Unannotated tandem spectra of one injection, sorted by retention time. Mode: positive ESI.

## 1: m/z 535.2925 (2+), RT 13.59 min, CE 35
[{248.1393, 9}; {361.3737, 17}; {379.3367, 67}; {380.3228, 15}; {462.5927, 10}; {518.0256, 18}; {526.6371, 70}; {527.5288, 20}; {623.5008, 9}; {691.3785, 100}; {692.3926, 36}; {693.3774, 8}; {694.4865, 9}; {822.5480, 22}; {823.5408, 12}; {828.5140, 11}; {923.5610, 21}; {924.6403, 12}]

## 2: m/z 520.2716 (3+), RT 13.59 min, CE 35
[{357.2733, 2}; {462.4014, 9}; {471.7112, 8}; {500.9662, 5}; {601.9228, 13}; {602.5643, 2}; {698.2796, 2}; {707.1111, 100}]

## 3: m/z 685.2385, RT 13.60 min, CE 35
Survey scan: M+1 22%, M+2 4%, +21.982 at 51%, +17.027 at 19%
[{325.0469, 40}; {342.9440, 45}; {476.4177, 31}; {492.8911, 51}; {504.9230, 30}; {513.7259, 79}; {524.4372, 69}; {528.3129, 32}; {535.3736, 92}; {552.6302, 31}; {586.9548, 30}; {588.2890, 63}; {626.5909, 29}; {635.9234, 48}; {641.0723, 51}; {649.1475, 45}; {666.9048, 100}; {672.9682, 28}]

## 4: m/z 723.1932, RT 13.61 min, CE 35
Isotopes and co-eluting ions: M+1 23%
[{381.1395, 100}; {425.9316, 24}; {445.4646, 11}; {546.4733, 21}; {560.7381, 13}; {562.1813, 29}; {575.1913, 23}; {576.2718, 11}; {610.1213, 13}; {611.3444, 22}; {614.4490, 18}; {623.3137, 28}; {624.9382, 39}; {651.3030, 20}; {656.4330, 21}; {695.8543, 26}; {704.5182, 12}; {711.4207, 19}]

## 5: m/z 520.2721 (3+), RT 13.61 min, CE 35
[{357.2921, 2}; {462.4570, 8}; {471.6452, 8}; {501.0032, 5}; {601.9136, 10}; {602.5681, 3}; {707.1141, 100}]

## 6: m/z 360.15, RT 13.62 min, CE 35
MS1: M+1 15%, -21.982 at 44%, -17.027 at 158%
[{146.9213, 7}; {180.9214, 6}; {185.9282, 20}; {269.9908, 5}; {271.0292, 4}; {288.8669, 3}; {300.2405, 4}; {302.3244, 4}; {306.6957, 22}; {311.2172, 29}; {315.1838, 4}; {324.3435, 12}; {325.0805, 29}; {342.2660, 30}; {343.0387, 100}; {344.3987, 10}; {350.2781, 5}; {350.9071, 21}]

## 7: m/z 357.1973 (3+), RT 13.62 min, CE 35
[{198.9720, 6}; {227.0414, 12}; {308.3871, 4}; {337.2963, 8}; {339.9016, 14}; {345.6163, 100}; {379.4582, 3}; {411.8368, 3}; {431.8590, 3}; {453.4415, 5}; {462.3755, 15}; {463.0017, 2}; {487.3338, 36}; {488.4160, 4}; {600.3659, 5}]

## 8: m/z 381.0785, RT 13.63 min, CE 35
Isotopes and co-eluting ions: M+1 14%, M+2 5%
[{184.9981, 9}; {187.1289, 2}; {202.9458, 5}; {214.8579, 12}; {224.9649, 5}; {249.1647, 14}; {299.1552, 11}; {309.7048, 31}; {314.3686, 11}; {323.2500, 4}; {330.8309, 21}; {335.2541, 5}; {336.9045, 8}; {344.9550, 4}; {358.7168, 20}; {362.3745, 13}; {363.0606, 17}; {365.4152, 100}]

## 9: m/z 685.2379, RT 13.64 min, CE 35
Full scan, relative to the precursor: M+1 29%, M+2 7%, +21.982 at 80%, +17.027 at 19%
[{256.0471, 20}; {324.8179, 53}; {342.6699, 79}; {493.1350, 24}; {504.5003, 26}; {514.1497, 45}; {515.5920, 20}; {535.3843, 78}; {587.0991, 31}; {594.8951, 41}; {612.5844, 25}; {617.4586, 36}; {620.8286, 19}; {639.1146, 33}; {640.7173, 33}; {647.9793, 19}; {652.3760, 20}; {666.8810, 100}]

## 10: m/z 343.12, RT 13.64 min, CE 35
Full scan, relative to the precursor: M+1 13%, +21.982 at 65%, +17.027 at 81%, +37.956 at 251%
[{103.8653, 4}; {174.9712, 3}; {181.0336, 3}; {202.9599, 9}; {306.8605, 2}; {316.1086, 3}; {325.1328, 17}; {326.0142, 6}; {327.2039, 100}; {334.0636, 8}; {334.9049, 3}; {337.2746, 6}]

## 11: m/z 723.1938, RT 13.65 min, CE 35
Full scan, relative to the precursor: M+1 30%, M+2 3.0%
[{381.1096, 100}; {496.6979, 12}; {511.7471, 12}; {561.9261, 12}; {575.1498, 21}; {603.0547, 11}; {650.8318, 16}; {664.7761, 14}; {669.2623, 14}; {674.4246, 16}; {681.3099, 12}; {684.3278, 26}; {686.5832, 12}; {692.8178, 27}; {696.4451, 12}; {703.6641, 18}; {704.5377, 17}; {705.4230, 38}]

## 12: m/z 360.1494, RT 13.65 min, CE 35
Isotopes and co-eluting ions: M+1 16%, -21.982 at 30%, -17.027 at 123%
[{163.0162, 3}; {180.8564, 5}; {185.9412, 9}; {200.9244, 6}; {254.0258, 3}; {271.1866, 3}; {306.8788, 16}; {310.6862, 9}; {311.3035, 22}; {323.7130, 2}; {324.9821, 62}; {342.2729, 28}; {343.0088, 100}; {344.8569, 6}; {345.7735, 3}; {348.7780, 3}; {350.4310, 9}; {351.0996, 21}]

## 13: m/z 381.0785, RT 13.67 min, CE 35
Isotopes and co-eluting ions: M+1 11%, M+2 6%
[{175.1086, 24}; {265.1439, 47}; {284.7582, 15}; {288.1555, 44}; {293.2279, 47}; {309.9090, 13}; {314.7422, 15}; {318.3069, 44}; {320.7785, 13}; {335.1617, 22}; {336.7006, 35}; {344.1331, 26}; {348.9868, 60}; {363.2419, 100}; {364.3008, 98}; {365.8233, 76}; {368.3979, 49}; {371.9427, 50}]

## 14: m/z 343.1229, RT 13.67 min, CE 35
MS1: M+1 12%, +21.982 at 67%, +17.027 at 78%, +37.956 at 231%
[{175.1594, 9}; {202.9766, 7}; {308.3147, 2}; {316.2028, 2}; {324.9502, 43}; {325.9929, 4}; {327.1001, 100}; {327.7800, 6}; {331.6701, 21}; {334.2781, 2}; {337.2714, 12}]

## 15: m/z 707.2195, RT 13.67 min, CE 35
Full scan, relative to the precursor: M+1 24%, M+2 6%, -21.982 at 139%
[{365.2803, 100}; {518.4531, 2}; {657.7855, 6}; {674.9953, 2}; {689.5482, 3}]

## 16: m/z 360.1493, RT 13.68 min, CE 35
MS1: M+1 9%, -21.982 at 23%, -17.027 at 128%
[{310.9197, 11}; {324.8687, 18}; {337.8430, 4}; {342.8285, 100}; {350.3010, 7}]

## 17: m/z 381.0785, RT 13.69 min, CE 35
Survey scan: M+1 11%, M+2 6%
[{203.0999, 22}; {250.9422, 16}; {260.9445, 63}; {261.8457, 11}; {294.0970, 16}; {315.3116, 15}; {320.9839, 32}; {330.7709, 47}; {337.0955, 30}; {338.3141, 16}; {343.9855, 14}; {349.2848, 39}; {362.4408, 100}; {363.1233, 83}; {365.3596, 12}; {366.0898, 58}; {371.8778, 43}; {374.1254, 40}]

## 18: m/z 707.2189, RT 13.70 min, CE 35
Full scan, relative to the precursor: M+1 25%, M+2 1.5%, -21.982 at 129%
[{365.1577, 100}]

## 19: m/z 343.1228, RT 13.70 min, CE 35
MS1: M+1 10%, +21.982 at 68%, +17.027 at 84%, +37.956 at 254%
[{162.9540, 6}; {175.0308, 7}; {203.0437, 8}; {306.8683, 3}; {316.2169, 5}; {321.9796, 2}; {324.9703, 45}; {326.1597, 3}; {327.0762, 100}; {327.8389, 10}]

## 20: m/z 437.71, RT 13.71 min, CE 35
[{183.0171, 2}; {240.0403, 12}; {251.0402, 10}; {258.1561, 6}; {309.2546, 46}; {394.0455, 100}; {407.2293, 81}; {408.2299, 3}; {419.0073, 2}; {419.9055, 6}; {422.0826, 12}; {428.7036, 16}; {429.3105, 3}]

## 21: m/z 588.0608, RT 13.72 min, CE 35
[{277.0503, 30}; {330.9916, 9}; {336.8887, 52}; {349.1232, 3}; {379.1129, 2}; {384.2529, 3}; {396.9811, 100}; {402.0809, 9}; {427.2155, 4}; {456.2493, 4}; {529.0295, 5}; {544.0452, 9}; {545.1898, 7}; {553.0237, 2}; {570.5157, 5}; {571.2234, 11}]

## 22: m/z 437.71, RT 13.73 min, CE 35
[{240.0649, 15}; {251.0605, 12}; {258.1228, 9}; {309.2727, 55}; {337.1036, 2}; {342.0022, 2}; {348.0699, 3}; {393.9635, 100}; {396.0836, 2}; {399.1595, 2}; {407.2543, 87}; {408.3653, 5}; {419.0531, 6}; {419.9081, 5}; {422.1753, 10}; {428.7068, 14}; {429.3838, 5}; {432.0621, 2}]

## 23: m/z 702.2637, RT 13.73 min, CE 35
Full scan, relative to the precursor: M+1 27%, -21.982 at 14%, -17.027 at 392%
[{360.1830, 20}; {381.3489, 11}; {453.1625, 11}; {522.1091, 29}; {554.0222, 11}; {587.5328, 31}; {589.0522, 25}; {594.3560, 36}; {596.2880, 22}; {611.7216, 34}; {623.0123, 12}; {642.3122, 18}; {652.7171, 100}; {658.1622, 22}; {683.5529, 25}; {685.2836, 19}; {690.4641, 22}; {693.8074, 17}]

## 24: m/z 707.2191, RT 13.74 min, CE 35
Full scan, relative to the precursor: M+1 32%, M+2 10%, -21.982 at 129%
[{365.1622, 100}; {366.2593, 39}; {536.8117, 2}; {600.3123, 3}; {675.9956, 4}; {698.3761, 3}]

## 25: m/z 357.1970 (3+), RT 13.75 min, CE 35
[{199.0603, 5}; {227.0600, 12}; {336.0341, 2}; {337.2164, 4}; {340.0748, 18}; {342.1777, 2}; {345.6952, 100}; {348.0364, 2}; {411.8683, 5}; {440.2541, 2}; {462.4793, 22}; {487.3189, 37}; {488.3655, 4}; {600.3537, 5}]

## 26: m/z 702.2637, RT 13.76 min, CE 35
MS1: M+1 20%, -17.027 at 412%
[{349.3733, 43}; {447.1230, 17}; {455.9874, 11}; {457.8801, 21}; {537.6712, 19}; {587.5318, 28}; {590.0305, 21}; {593.2410, 18}; {604.4421, 77}; {611.9391, 28}; {632.4732, 14}; {642.0498, 15}; {653.4478, 45}; {668.2225, 20}; {684.7708, 29}; {686.3580, 40}; {690.0201, 48}; {693.2169, 100}]

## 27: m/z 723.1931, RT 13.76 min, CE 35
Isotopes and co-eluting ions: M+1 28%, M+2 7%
[{312.2328, 14}; {371.1653, 15}; {381.2705, 94}; {382.1571, 34}; {468.4282, 21}; {522.7397, 47}; {529.0976, 27}; {532.1948, 19}; {543.2000, 15}; {566.9269, 23}; {615.3939, 16}; {624.2209, 48}; {626.0398, 100}; {627.0643, 15}; {627.8115, 15}; {694.4311, 14}; {705.3890, 26}; {706.3555, 17}]

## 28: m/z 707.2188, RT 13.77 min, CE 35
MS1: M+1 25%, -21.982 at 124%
[{347.1147, 2}; {365.1549, 100}; {366.2434, 36}; {516.0097, 2}; {608.3448, 2}; {675.5934, 4}; {689.5838, 2}]

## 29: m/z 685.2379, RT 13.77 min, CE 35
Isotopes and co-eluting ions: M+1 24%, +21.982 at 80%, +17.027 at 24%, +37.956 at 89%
[{339.3687, 9}; {343.2050, 30}; {435.0885, 14}; {452.3531, 11}; {493.9509, 72}; {521.1815, 9}; {528.6834, 100}; {535.1774, 20}; {555.2193, 13}; {578.5002, 39}; {587.9225, 23}; {622.3419, 26}; {627.9124, 15}; {637.3309, 21}; {639.6400, 30}; {666.9029, 17}; {667.9872, 8}; {677.6898, 10}]

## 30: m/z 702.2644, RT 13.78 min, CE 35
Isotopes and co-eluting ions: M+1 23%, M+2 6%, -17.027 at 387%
[{256.0121, 23}; {424.4360, 17}; {528.2094, 49}; {580.1909, 26}; {586.2037, 19}; {587.4513, 44}; {596.3878, 22}; {604.4190, 36}; {612.3784, 26}; {620.8892, 26}; {634.6940, 54}; {635.6289, 26}; {641.7240, 27}; {647.2848, 100}; {666.0557, 21}; {684.9767, 70}]

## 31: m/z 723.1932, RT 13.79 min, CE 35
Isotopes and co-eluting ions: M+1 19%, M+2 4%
[{381.2578, 100}; {382.3130, 32}; {434.2617, 8}; {464.7515, 22}; {495.4232, 8}; {531.9947, 12}; {545.0250, 13}; {549.1904, 10}; {550.0236, 7}; {566.9355, 8}; {576.4090, 7}; {609.8923, 16}; {615.4340, 15}; {623.4234, 10}; {625.9821, 66}; {654.2872, 8}; {705.6037, 12}; {706.2881, 12}]

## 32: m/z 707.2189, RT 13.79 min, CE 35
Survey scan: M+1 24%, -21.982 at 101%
[{242.2877, 2}; {365.1666, 100}; {366.2201, 38}; {600.1680, 3}; {677.8803, 5}; {699.1447, 5}]

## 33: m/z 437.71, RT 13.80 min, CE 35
[{183.0589, 2}; {240.0299, 15}; {251.0661, 8}; {258.1085, 10}; {309.2655, 69}; {389.3984, 3}; {394.0938, 56}; {396.1245, 2}; {407.3148, 100}; {419.4271, 6}; {422.2911, 11}; {428.7099, 19}]

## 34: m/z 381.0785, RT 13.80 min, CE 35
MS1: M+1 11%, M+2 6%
[{175.0838, 25}; {203.0300, 36}; {245.2128, 11}; {262.1234, 23}; {274.0765, 11}; {291.8644, 9}; {300.2544, 11}; {316.0023, 12}; {320.2325, 15}; {337.9580, 88}; {340.0056, 19}; {360.1327, 36}; {363.8364, 66}; {364.8301, 18}; {365.7739, 100}; {367.8730, 16}; {373.3835, 70}; {375.6761, 23}]

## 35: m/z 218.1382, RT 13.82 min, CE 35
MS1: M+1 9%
[{84.9104, 33}; {144.1135, 4}; {158.9745, 100}]

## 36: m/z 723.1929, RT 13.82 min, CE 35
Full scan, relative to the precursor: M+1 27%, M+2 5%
[{381.3068, 100}; {382.0837, 20}; {457.9569, 9}; {486.3065, 6}; {504.1550, 24}; {504.8067, 13}; {516.1169, 4}; {549.9729, 25}; {552.8912, 46}; {553.5383, 6}; {562.0468, 9}; {565.9746, 48}; {567.0234, 45}; {625.5324, 10}; {626.1550, 27}; {679.6573, 20}; {687.8626, 13}; {706.5842, 11}]

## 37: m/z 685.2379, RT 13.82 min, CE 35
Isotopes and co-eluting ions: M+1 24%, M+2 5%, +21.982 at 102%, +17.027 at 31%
[{203.2113, 13}; {220.9735, 14}; {343.1004, 34}; {434.9500, 42}; {487.1228, 19}; {493.7851, 100}; {514.9726, 13}; {528.6884, 23}; {535.4530, 52}; {540.0468, 13}; {544.4139, 16}; {626.3998, 13}; {636.5528, 15}; {645.1926, 22}; {668.4531, 83}; {674.1363, 33}; {676.4366, 39}; {677.1224, 15}]

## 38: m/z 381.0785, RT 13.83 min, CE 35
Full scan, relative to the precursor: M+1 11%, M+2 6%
[{203.2010, 9}; {216.1047, 21}; {218.1498, 7}; {261.0932, 16}; {286.1922, 9}; {310.2128, 10}; {313.8390, 7}; {316.2416, 25}; {322.2208, 6}; {333.1107, 7}; {338.3284, 11}; {350.4174, 7}; {357.2854, 10}; {363.3864, 22}; {364.2246, 9}; {364.8544, 9}; {372.3380, 12}; {373.3595, 100}]

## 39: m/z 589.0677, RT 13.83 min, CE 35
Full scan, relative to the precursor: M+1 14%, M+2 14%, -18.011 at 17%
[{276.9346, 26}; {319.0121, 4}; {330.9496, 15}; {336.3732, 10}; {336.9998, 38}; {348.9983, 6}; {379.1193, 7}; {384.1974, 22}; {397.0764, 100}; {402.1420, 55}; {403.0147, 5}; {409.0542, 5}; {427.1607, 8}; {529.0704, 10}; {545.2930, 4}; {553.0941, 7}; {570.3637, 5}; {571.1780, 15}]

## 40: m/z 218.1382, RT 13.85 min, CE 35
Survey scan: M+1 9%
[{144.1016, 2}; {158.9505, 100}]

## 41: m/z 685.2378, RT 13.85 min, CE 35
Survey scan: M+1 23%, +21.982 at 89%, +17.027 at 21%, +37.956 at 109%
[{324.8788, 12}; {343.1822, 24}; {395.9291, 24}; {424.4465, 40}; {434.9129, 13}; {494.0342, 100}; {525.8694, 52}; {531.6668, 24}; {544.2760, 11}; {563.3785, 26}; {578.0414, 15}; {590.3356, 31}; {637.3013, 28}; {639.9924, 24}; {649.8754, 27}; {659.0735, 17}; {667.8010, 77}; {677.9241, 13}]

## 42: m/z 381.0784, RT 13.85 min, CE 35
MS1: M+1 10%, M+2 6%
[{130.0505, 9}; {145.9732, 13}; {202.7986, 11}; {213.1753, 10}; {216.0355, 42}; {276.0649, 12}; {299.3089, 47}; {307.0352, 26}; {318.1171, 17}; {323.9812, 15}; {338.0980, 17}; {340.1384, 13}; {350.8641, 12}; {352.1298, 9}; {360.0537, 31}; {363.3603, 100}; {373.3680, 91}; {375.7876, 17}]

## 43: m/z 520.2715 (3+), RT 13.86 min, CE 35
[{357.2551, 2}; {462.4408, 9}; {471.0474, 2}; {471.7416, 5}; {500.9485, 4}; {602.0727, 17}; {707.1389, 100}]

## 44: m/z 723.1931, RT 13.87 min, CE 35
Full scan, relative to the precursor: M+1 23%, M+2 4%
[{241.2072, 4}; {381.3747, 7}; {383.1019, 10}; {412.8416, 8}; {441.9925, 12}; {449.9994, 10}; {476.2598, 7}; {500.9106, 12}; {504.4219, 7}; {533.0121, 36}; {545.0684, 9}; {553.7932, 7}; {577.0629, 7}; {590.9515, 21}; {627.0705, 100}; {664.9860, 13}; {685.4655, 20}; {711.8381, 23}]

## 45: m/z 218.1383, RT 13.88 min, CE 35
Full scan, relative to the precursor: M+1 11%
[{84.9246, 33}; {144.0654, 4}; {158.9305, 100}]

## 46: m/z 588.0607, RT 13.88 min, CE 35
[{277.0372, 23}; {331.0454, 5}; {336.9262, 41}; {349.0338, 4}; {374.2727, 4}; {384.0947, 37}; {385.2330, 6}; {396.3550, 11}; {397.1177, 83}; {398.0552, 4}; {402.1216, 100}; {403.3038, 8}; {427.0766, 6}; {529.2374, 8}; {545.1935, 5}; {553.1204, 4}; {570.2759, 5}; {571.1730, 18}]

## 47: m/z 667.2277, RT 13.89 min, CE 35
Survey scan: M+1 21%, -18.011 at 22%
[{299.3318, 5}; {325.0133, 22}; {365.3010, 8}; {427.2075, 20}; {504.5862, 7}; {505.1949, 14}; {507.4764, 6}; {521.4835, 20}; {522.4554, 10}; {539.1930, 41}; {544.1901, 11}; {566.3171, 6}; {569.0696, 18}; {571.4472, 24}; {622.3828, 14}; {649.0995, 54}; {650.4225, 100}; {651.2215, 6}]

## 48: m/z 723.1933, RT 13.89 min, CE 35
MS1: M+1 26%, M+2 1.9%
[{285.8392, 3}; {382.1573, 47}; {383.2759, 12}; {425.0524, 8}; {458.8080, 10}; {469.0692, 5}; {483.4501, 9}; {486.3447, 20}; {533.1888, 41}; {555.1962, 14}; {566.9862, 5}; {591.8979, 19}; {616.3688, 4}; {626.3422, 9}; {627.1447, 100}; {685.9412, 12}; {689.2452, 5}; {694.3019, 27}]

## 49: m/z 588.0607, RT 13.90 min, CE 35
[{285.2429, 5}; {334.7630, 3}; {362.1303, 2}; {366.1872, 5}; {374.3374, 3}; {384.1197, 53}; {395.0935, 11}; {396.1273, 5}; {397.8286, 5}; {402.2048, 100}; {491.7336, 4}; {495.0920, 3}; {516.6720, 3}; {519.1883, 2}; {527.8575, 3}; {544.0532, 42}; {569.1336, 4}; {570.2740, 8}]

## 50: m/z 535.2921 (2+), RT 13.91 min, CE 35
[{361.4409, 12}; {379.2827, 60}; {380.2648, 9}; {517.9250, 19}; {518.5993, 8}; {526.3006, 46}; {527.0240, 27}; {623.5399, 9}; {652.9503, 8}; {673.4359, 10}; {691.4061, 100}; {692.4558, 23}; {694.4652, 14}; {822.4952, 21}; {823.6335, 11}; {828.5518, 11}; {923.5792, 28}; {924.5947, 9}]

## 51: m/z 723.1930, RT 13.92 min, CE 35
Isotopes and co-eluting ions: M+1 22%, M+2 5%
[{355.2574, 14}; {381.4371, 31}; {383.2551, 94}; {449.9748, 8}; {485.9835, 31}; {487.4636, 16}; {489.8003, 29}; {504.3965, 28}; {514.8084, 13}; {533.0164, 50}; {544.9972, 8}; {566.9448, 11}; {627.0947, 100}; {629.1890, 21}; {639.5045, 18}; {672.9600, 17}; {673.6259, 8}; {707.4328, 11}]

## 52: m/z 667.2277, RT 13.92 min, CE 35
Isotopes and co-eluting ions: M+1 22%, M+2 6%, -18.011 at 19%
[{325.1332, 9}; {343.0420, 15}; {427.2968, 21}; {486.9136, 28}; {494.9055, 9}; {495.6732, 15}; {505.1252, 6}; {519.3947, 11}; {539.1951, 23}; {541.1287, 21}; {559.2743, 38}; {607.0628, 8}; {618.2037, 15}; {622.6962, 9}; {633.2293, 12}; {648.7603, 27}; {650.2075, 100}; {651.1445, 15}]

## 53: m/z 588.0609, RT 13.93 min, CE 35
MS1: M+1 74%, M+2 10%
[{187.0213, 4}; {334.8517, 4}; {335.9177, 3}; {366.1853, 5}; {374.0919, 3}; {384.0987, 54}; {394.9677, 7}; {396.1171, 3}; {398.0963, 2}; {402.1974, 100}; {416.4675, 3}; {456.2872, 3}; {529.1205, 3}; {544.1895, 45}; {570.1435, 4}]

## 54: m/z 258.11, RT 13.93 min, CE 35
[{104.0034, 100}; {228.1221, 3}; {249.3093, 3}]

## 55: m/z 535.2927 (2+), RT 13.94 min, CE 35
[{361.4250, 15}; {379.3162, 69}; {380.4351, 10}; {462.3332, 11}; {480.9523, 9}; {517.7906, 15}; {526.6229, 76}; {623.4504, 9}; {658.8571, 12}; {673.4737, 9}; {691.4024, 100}; {692.5053, 26}; {694.5200, 9}; {822.5872, 21}; {823.6197, 8}; {828.4719, 11}; {923.5733, 25}; {924.6324, 13}]

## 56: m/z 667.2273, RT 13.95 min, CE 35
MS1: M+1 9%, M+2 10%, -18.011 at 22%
[{343.3039, 9}; {366.3019, 15}; {410.2715, 9}; {427.2132, 14}; {486.2101, 10}; {487.1946, 8}; {495.3802, 8}; {505.1141, 10}; {521.1742, 11}; {522.4006, 21}; {545.4678, 11}; {546.3216, 8}; {607.1103, 21}; {622.3423, 12}; {634.4534, 9}; {649.0845, 50}; {650.3441, 100}; {658.0464, 12}]

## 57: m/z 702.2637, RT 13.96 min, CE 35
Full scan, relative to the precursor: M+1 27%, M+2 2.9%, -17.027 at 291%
[{458.5126, 2}; {522.5413, 2}; {531.9034, 3}; {543.4830, 5}; {554.3851, 2}; {571.5767, 14}; {588.5352, 3}; {589.3627, 4}; {604.9243, 3}; {686.4583, 100}; {694.0610, 8}]

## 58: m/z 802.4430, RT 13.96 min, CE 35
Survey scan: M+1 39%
[{244.2064, 35}; {260.7933, 2}; {281.2799, 3}; {372.4504, 4}; {403.2689, 3}; {426.4301, 5}; {443.5237, 5}; {504.3121, 100}; {541.4918, 5}; {559.4778, 56}; {603.5169, 13}; {613.0778, 7}; {638.6133, 3}; {656.6722, 8}; {784.6672, 23}; {785.5795, 21}; {794.1584, 3}]

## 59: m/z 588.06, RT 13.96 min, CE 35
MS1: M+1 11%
[{187.1718, 3}; {285.0657, 4}; {303.1239, 2}; {334.9909, 2}; {356.1939, 6}; {366.1352, 4}; {376.2716, 3}; {384.0386, 51}; {385.0597, 2}; {395.0100, 3}; {402.1497, 100}; {416.4411, 3}; {514.7081, 2}; {544.1405, 36}; {570.3757, 3}]

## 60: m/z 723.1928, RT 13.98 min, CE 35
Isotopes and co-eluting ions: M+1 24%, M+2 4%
[{315.1121, 2}; {381.1857, 100}; {479.3124, 4}; {492.7079, 9}; {522.1185, 3}; {530.9134, 4}; {552.1843, 6}; {577.1772, 11}; {606.4012, 4}; {625.0261, 11}; {626.3058, 2}; {627.0148, 3}; {649.3721, 12}; {665.7090, 8}; {689.9157, 2}; {704.9760, 4}]

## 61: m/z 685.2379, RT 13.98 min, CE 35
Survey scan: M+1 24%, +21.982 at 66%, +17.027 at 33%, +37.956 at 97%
[{297.9830, 8}; {324.7931, 47}; {342.7018, 63}; {409.2802, 5}; {428.7937, 4}; {472.1742, 21}; {486.7003, 17}; {504.7656, 41}; {513.8615, 7}; {519.3547, 4}; {547.2234, 13}; {561.3918, 13}; {612.7491, 4}; {648.1348, 5}; {649.1646, 18}; {657.4407, 12}; {666.9897, 100}]

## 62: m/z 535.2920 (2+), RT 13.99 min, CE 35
[{361.3122, 15}; {379.3179, 70}; {380.4149, 9}; {462.4578, 10}; {480.7716, 10}; {494.3600, 10}; {518.0175, 20}; {526.5366, 68}; {527.4013, 9}; {623.4363, 12}; {652.7092, 16}; {658.5645, 12}; {691.3700, 100}; {692.4760, 27}; {694.4330, 12}; {822.4977, 15}; {828.5261, 11}; {923.5954, 25}]

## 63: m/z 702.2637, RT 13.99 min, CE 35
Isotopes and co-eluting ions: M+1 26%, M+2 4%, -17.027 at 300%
[{385.3941, 3}; {436.2978, 3}; {458.3501, 2}; {512.9944, 13}; {529.3068, 5}; {543.3333, 5}; {554.4425, 8}; {561.5242, 5}; {571.6364, 24}; {583.5898, 3}; {589.6199, 4}; {596.2288, 15}; {642.7577, 8}; {658.3963, 3}; {659.5594, 5}; {670.5758, 9}; {686.4924, 100}]

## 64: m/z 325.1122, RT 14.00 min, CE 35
[{212.1203, 3}; {268.1464, 100}; {269.1635, 19}]

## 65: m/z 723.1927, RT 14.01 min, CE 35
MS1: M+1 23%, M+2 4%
[{213.9496, 19}; {380.4305, 12}; {381.1694, 100}; {551.8002, 9}; {603.0063, 12}; {604.3201, 11}; {661.8432, 31}; {662.8553, 11}; {666.2104, 6}; {674.8069, 6}]

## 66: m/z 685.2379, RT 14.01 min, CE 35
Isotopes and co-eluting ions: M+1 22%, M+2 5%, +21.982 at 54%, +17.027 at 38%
[{324.7824, 34}; {341.1824, 5}; {343.0609, 96}; {458.9348, 5}; {486.8664, 36}; {492.6757, 4}; {504.8198, 9}; {505.7946, 7}; {523.3196, 5}; {561.7648, 6}; {613.4758, 4}; {647.1148, 7}; {649.0875, 34}; {654.3610, 7}; {666.4417, 22}; {667.2055, 100}; {667.8959, 4}; {676.7852, 6}]

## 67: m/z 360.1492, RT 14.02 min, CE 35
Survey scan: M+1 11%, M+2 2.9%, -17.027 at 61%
[{162.9427, 3}; {180.8890, 2}; {270.9120, 2}; {306.8184, 7}; {324.8271, 24}; {342.8855, 100}]

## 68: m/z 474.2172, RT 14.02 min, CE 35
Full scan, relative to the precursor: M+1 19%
[{144.9073, 2}; {162.8477, 29}; {180.8889, 4}; {270.7699, 3}; {288.7963, 2}; {324.9486, 100}; {342.9742, 43}; {384.1081, 2}; {456.2685, 3}]

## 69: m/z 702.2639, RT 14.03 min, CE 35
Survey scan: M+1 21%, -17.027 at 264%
[{571.4951, 9}; {589.8897, 4}; {597.3242, 3}; {659.8109, 2}; {673.4823, 2}; {685.8176, 6}; {686.5616, 100}]

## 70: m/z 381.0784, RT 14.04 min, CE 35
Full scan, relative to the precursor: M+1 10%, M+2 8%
[{231.1731, 15}; {250.0396, 17}; {251.9351, 12}; {268.1670, 6}; {273.0411, 21}; {281.7277, 14}; {292.0054, 18}; {312.2199, 9}; {336.2234, 19}; {363.1261, 96}; {365.4435, 100}; {372.1864, 10}]

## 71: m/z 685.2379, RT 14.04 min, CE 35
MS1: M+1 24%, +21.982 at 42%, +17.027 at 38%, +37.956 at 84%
[{278.2318, 5}; {310.2344, 15}; {325.0055, 58}; {342.0006, 3}; {343.0251, 100}; {358.0846, 10}; {376.2153, 4}; {429.1184, 8}; {487.1206, 33}; {493.3394, 3}; {504.9910, 51}; {514.1371, 8}; {534.2371, 17}; {565.3444, 4}; {587.2786, 6}; {648.9380, 68}; {666.7155, 87}; {667.6243, 25}]

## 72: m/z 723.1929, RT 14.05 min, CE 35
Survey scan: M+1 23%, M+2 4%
[{381.2499, 100}; {416.2134, 2}; {460.1379, 2}; {499.4508, 2}; {541.2299, 6}; {542.9490, 11}; {551.4380, 5}; {592.9531, 3}; {603.3944, 2}; {623.1058, 3}; {636.2551, 5}; {662.9327, 4}; {669.4716, 7}]

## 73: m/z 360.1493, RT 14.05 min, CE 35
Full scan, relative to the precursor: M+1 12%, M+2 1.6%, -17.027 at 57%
[{288.6854, 7}; {324.8539, 30}; {342.2054, 3}; {342.9703, 100}; {351.1400, 3}]

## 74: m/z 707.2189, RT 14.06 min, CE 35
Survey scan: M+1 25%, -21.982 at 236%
[{365.2001, 100}]

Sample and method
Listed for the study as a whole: food metagenome, blank sample
Acquired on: LTQ-FT (Thermo Fisher Scientific)
This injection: food: Yogurt; organism: food metagenome
Study: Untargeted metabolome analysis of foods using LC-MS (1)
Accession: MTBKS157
